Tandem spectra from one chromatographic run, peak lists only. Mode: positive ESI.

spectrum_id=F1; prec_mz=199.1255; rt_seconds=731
mass/charge,Relative
181.116,100
182.115,24
169.080,14
123.037,9
153.081,8
153.047,7
183.110,5
154.052,5
141.048,4
170.079,4
96.044,4
173.040,4
132.962,3
184.105,3
155.056,3
178.955,3
138.059,3
95.048,3
169.048,3
131.075,2
155.979,2
95.063,2
97.077,2
159.087,2
//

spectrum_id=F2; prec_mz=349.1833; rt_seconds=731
mass/charge,Relative
349.183,100
268.062,23
245.046,9
121.963,9
228.020,8
270.063,7
227.030,6
290.142,6
346.365,5
256.261,5
186.990,5
123.114,4
306.243,4
//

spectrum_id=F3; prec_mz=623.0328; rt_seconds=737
mass/charge,Relative
540.007,100
623.031,99
477.988,41
558.015,36
393.969,26
475.995,20
455.986,16
415.971,11
541.008,10
351.959,10
331.957,10
413.982,8
457.983,6
311.947,5
395.965,5
411.981,5
456.987,4
478.986,4
332.935,4
329.961,4
333.945,4
//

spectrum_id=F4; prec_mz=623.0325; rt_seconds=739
mass/charge,Relative
623.033,100
540.006,90
477.990,39
558.016,31
475.995,24
393.969,22
455.992,20
415.973,14
413.978,14
541.010,13
331.957,9
289.944,7
351.958,7
395.967,6
457.983,5
478.992,5
559.027,5
373.963,4
333.950,4
411.980,4
391.974,4
290.929,4
353.952,4
291.940,3
287.947,3
//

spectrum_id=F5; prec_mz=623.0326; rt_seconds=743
mass/charge,Relative
623.032,100
540.006,96
477.990,40
558.016,32
475.994,23
393.970,22
455.988,20
415.972,12
413.978,12
541.009,10
331.953,10
457.984,8
351.960,7
289.944,6
353.957,5
478.984,5
559.016,5
291.937,4
395.967,4
//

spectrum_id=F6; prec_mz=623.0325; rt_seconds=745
mass/charge,Relative
623.032,100
540.006,99
477.989,34
558.017,31
475.993,22
455.987,19
393.971,19
413.975,14
415.973,11
331.953,11
541.009,11
351.961,8
289.943,6
457.983,6
478.990,5
395.967,5
559.017,5
353.957,4
269.935,4
333.946,4
287.948,4
125.992,4
373.964,4
329.958,3
//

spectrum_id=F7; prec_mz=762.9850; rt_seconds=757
mass/charge,Relative
695.977,100
677.960,82
739.961,82
721.948,45
602.025,33
622.041,21
477.980,15
696.979,15
740.962,15
540.011,13
678.968,13
693.966,12
705.987,9
719.963,9
520.004,9
393.976,8
582.025,8
713.964,8
655.966,8
638.082,8
184.075,7
282.884,7
711.988,7
722.965,6
673.943,6
548.923,6
675.962,6
353.964,5
//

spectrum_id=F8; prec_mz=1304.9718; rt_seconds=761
mass/charge,Relative
701.961,100
703.951,40
1304.971,33
622.031,29
702.965,13
683.960,11
704.956,9
324.900,8
685.967,6
726.978,5
705.988,5
922.011,5
277.896,4
623.029,4
266.909,4
1113.304,4
711.965,4
684.968,3
725.968,3
724.002,3
741.023,3
117.057,3
612.761,3
929.040,3
//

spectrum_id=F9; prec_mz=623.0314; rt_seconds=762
mass/charge,Relative
623.031,100
540.006,89
477.989,35
558.015,29
475.994,20
393.970,18
455.988,17
413.974,13
415.973,11
541.009,10
331.953,10
351.960,7
457.984,6
289.943,6
478.988,4
559.019,4
//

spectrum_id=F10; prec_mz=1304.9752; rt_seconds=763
mass/charge,Relative
701.956,100
703.957,37
1304.963,23
702.960,18
622.024,16
683.958,15
266.921,7
685.936,7
704.963,7
705.986,6
724.978,6
711.949,6
713.972,5
739.981,4
282.887,4
1102.938,4
1047.911,4
279.906,4
713.935,3
726.980,3
271.017,3
487.335,3
963.236,3
510.692,3
//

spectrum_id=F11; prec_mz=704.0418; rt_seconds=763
mass/charge,Relative
644.011,100
622.026,15
602.021,12
645.019,10
685.963,6
266.912,6
476.754,5
582.020,5
563.343,5
391.977,5
220.905,5
484.656,4
646.018,4
248.894,4
//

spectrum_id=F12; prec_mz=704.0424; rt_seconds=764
mass/charge,Relative
644.012,100
645.001,19
602.022,15
540.005,14
622.027,12
266.908,7
603.014,6
230.887,6
368.780,6
599.150,5
597.915,5
445.707,5
471.758,5
582.034,4
515.437,4
519.996,4
543.735,4
210.953,4
//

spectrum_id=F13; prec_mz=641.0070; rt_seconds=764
mass/charge,Relative
602.021,100
622.028,18
603.024,14
582.017,13
266.910,11
523.726,11
554.695,9
623.012,9
525.639,8
593.709,8
250.941,8
590.647,8
396.025,8
441.145,7
471.761,7
559.877,7
//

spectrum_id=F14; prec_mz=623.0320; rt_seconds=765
mass/charge,Relative
623.032,100
540.005,100
477.989,36
558.017,33
393.970,20
455.987,19
475.993,18
413.977,14
415.972,13
541.007,12
331.954,12
351.960,8
457.982,6
289.942,6
290.928,4
353.955,4
287.948,4
395.967,4
333.950,4
269.938,4
559.019,4
//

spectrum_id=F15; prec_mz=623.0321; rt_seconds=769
mass/charge,Relative
540.006,100
623.032,100
477.989,39
558.017,33
393.970,23
475.994,22
455.987,18
413.977,14
415.972,14
541.008,13
331.954,12
289.944,8
351.960,7
457.984,6
478.986,5
559.020,5
353.956,5
329.959,5
373.967,4
287.946,4
333.950,4
//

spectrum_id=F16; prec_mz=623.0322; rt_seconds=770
mass/charge,Relative
623.032,100
540.007,93
477.990,34
558.017,29
475.993,21
393.971,19
455.987,17
413.977,11
415.973,11
331.954,10
541.008,10
289.943,7
351.960,6
457.983,5
353.954,4
478.989,4
287.946,4
//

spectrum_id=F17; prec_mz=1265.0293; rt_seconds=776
mass/charge,Relative
644.013,100
622.028,31
645.018,14
1108.490,4
623.036,4
596.366,3
651.783,3
497.107,3
527.693,3
//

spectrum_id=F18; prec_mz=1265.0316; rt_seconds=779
mass/charge,Relative
644.011,100
622.027,15
645.014,14
623.035,4
1138.618,3
//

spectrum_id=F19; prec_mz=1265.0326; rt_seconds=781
mass/charge,Relative
644.011,100
622.028,16
645.009,15
623.030,6
646.006,3
1037.945,2
//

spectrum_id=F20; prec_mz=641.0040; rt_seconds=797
mass/charge,Relative
602.020,100
338.499,8
603.045,8
//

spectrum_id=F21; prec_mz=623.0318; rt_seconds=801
mass/charge,Relative
540.006,100
623.032,99
477.989,36
558.016,35
475.994,22
393.970,19
455.987,18
413.977,14
415.972,12
541.008,11
331.953,11
351.962,8
289.943,6
457.983,5
559.023,4
478.990,4
395.966,4
353.955,4
391.974,4
269.938,4
//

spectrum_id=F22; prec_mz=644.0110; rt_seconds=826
mass/charge,Relative
644.008,100
602.021,40
477.982,14
637.967,11
639.969,7
295.994,7
350.951,6
619.954,6
641.007,6
490.014,6
500.739,6
540.011,6
//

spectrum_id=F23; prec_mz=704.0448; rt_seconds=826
mass/charge,Relative
644.013,100
645.019,16
602.027,13
622.029,8
685.980,8
393.980,5
469.063,4
//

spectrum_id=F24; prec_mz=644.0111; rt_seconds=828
mass/charge,Relative
644.011,100
602.031,40
637.992,6
225.968,6
124.999,5
519.012,5
//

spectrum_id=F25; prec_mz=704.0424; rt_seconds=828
mass/charge,Relative
644.009,100
645.009,21
582.009,15
602.016,12
622.032,7
152.994,5
685.971,5
230.126,5
//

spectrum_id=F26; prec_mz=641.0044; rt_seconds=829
mass/charge,Relative
602.022,100
603.027,17
540.014,15
582.011,11
641.000,10
622.035,9
637.969,8
229.987,8
//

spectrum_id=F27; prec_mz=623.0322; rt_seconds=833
mass/charge,Relative
623.032,100
540.006,99
477.989,37
558.016,34
475.993,21
393.971,21
455.987,19
415.972,14
413.976,12
331.953,10
541.008,10
351.960,8
289.943,6
457.984,5
478.986,5
353.956,5
559.021,4
290.929,4
287.947,4
395.968,4
//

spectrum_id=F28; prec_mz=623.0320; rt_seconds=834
mass/charge,Relative
623.032,100
540.006,100
477.990,36
558.017,32
393.971,22
475.994,22
455.988,18
413.976,14
415.972,13
541.009,12
331.954,11
351.960,8
457.983,8
478.992,5
289.944,5
290.928,5
269.936,4
125.992,4
353.955,4
//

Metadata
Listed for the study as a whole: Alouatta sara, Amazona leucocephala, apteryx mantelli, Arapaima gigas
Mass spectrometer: maXis
Order: monotremata
Method: positive ESI, C18, maXis qTOF
Material: gall bladder
Extract: methanol (100%)
Study: BileAcid - AnimalExtracts 88 positive
